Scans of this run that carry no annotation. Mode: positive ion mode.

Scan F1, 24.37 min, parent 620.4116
620.411 100
617.946 2

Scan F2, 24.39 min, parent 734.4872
734.487 100
731.999 3
84.080 2

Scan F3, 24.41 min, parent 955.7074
955.707 100
750.581 5
749.579 9

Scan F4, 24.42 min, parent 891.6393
891.638 100

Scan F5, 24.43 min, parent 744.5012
744.502 100
742.978 6
742.616 11
742.476 7

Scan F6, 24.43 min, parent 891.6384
891.639 100

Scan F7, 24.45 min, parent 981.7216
981.720 100

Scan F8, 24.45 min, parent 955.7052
955.706 100
891.643 5
750.581 7
749.580 12
467.324 5

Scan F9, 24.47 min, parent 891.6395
891.640 100

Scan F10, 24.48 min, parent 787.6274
787.627 100
732.634 4
731.630 11
96.081 8
70.065 4

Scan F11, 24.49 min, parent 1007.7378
1007.737 100

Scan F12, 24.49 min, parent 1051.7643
1051.763 100

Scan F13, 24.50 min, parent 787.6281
787.628 100
732.636 5
731.629 11
96.081 3

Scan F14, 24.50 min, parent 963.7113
963.712 100

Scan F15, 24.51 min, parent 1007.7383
1007.738 100
725.482 1

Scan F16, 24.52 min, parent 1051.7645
1051.765 100
771.519 2
769.508 2

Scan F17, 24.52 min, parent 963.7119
963.712 100

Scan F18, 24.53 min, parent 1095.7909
1095.789 100

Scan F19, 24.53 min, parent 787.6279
787.628 100
732.635 5
731.631 11
96.081 5

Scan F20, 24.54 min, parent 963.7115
963.712 100

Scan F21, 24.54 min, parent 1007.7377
1007.737 100
727.500 1
467.321 1

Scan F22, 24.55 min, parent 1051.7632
1051.764 100
771.521 3

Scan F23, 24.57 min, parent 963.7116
963.713 100
755.491 1
749.580 1
681.453 1

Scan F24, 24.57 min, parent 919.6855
919.686 100

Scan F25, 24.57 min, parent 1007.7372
1007.739 100
763.592 1

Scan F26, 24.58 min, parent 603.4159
603.417 100
265.963 2

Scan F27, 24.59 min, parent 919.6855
919.686 100

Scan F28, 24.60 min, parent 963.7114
963.711 100
961.680 1
750.582 1
749.577 2
467.323 1

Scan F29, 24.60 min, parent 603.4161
603.416 100
265.962 2

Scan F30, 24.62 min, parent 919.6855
919.685 100
917.668 1

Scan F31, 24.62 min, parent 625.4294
625.429 100
624.955 1
624.450 2

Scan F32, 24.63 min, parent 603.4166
603.417 100
265.962 3

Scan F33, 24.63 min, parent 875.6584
875.660 100
873.623 3
873.116 3

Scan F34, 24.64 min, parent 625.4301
625.430 100
624.449 1
624.425 1

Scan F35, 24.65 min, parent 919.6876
919.686 100

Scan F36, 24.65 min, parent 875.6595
875.659 100
873.113 2

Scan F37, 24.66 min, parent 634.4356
634.435 100
603.419 3
226.952 5

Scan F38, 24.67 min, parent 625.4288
625.429 100
624.449 1

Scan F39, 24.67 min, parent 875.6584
875.659 100
873.113 1

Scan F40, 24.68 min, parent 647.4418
647.441 100
612.420 2

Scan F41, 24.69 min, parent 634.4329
634.435 100
226.952 4

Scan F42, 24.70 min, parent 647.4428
647.443 100
612.421 1
309.281 1
307.265 1

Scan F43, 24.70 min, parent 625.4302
625.430 100
624.951 1
624.446 1

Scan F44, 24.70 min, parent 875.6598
875.658 100

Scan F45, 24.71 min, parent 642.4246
642.424 100
309.279 6
307.263 3

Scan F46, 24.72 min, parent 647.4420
647.442 100
309.279 1
307.263 1

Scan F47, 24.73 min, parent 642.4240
642.425 100
309.280 7
307.264 5

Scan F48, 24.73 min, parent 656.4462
656.447 100
625.931 5
625.427 7

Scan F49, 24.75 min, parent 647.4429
647.443 100
309.280 1
307.263 1

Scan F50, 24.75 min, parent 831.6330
831.632 100
764.596 8
763.594 15
749.578 4

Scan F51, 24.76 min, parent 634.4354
634.436 100
226.953 2

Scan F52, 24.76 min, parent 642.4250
642.425 100
309.280 6
307.264 4

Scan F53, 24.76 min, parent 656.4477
656.448 100
625.433 4

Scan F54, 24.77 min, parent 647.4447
647.443 100
309.279 1
307.265 1

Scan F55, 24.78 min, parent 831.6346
831.633 100
765.603 2
764.598 5
763.596 9
749.579 3
467.324 2

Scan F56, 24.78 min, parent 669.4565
669.456 100
634.939 3
634.435 2
309.280 2

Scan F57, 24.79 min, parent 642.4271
642.425 100
309.280 3
307.265 2

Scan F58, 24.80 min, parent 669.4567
669.456 100
634.434 1
309.280 2
307.264 1

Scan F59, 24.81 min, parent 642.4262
642.425 100
309.279 2
307.263 1

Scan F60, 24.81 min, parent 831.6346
831.633 100
764.597 9
763.595 14
749.579 3
467.323 3

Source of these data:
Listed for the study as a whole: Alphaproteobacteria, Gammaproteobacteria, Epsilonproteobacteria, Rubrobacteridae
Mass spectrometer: maXis
Study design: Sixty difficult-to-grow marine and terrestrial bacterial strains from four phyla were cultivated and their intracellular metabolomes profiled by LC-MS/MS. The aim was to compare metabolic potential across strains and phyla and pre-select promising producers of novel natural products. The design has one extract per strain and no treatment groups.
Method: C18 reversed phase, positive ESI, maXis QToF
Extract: acetone extract of biomass
Material: bacterial cells
Project: A metabolomics toolbox to assess and compare the metabolic potential of unexplored recalcitrant bacteria
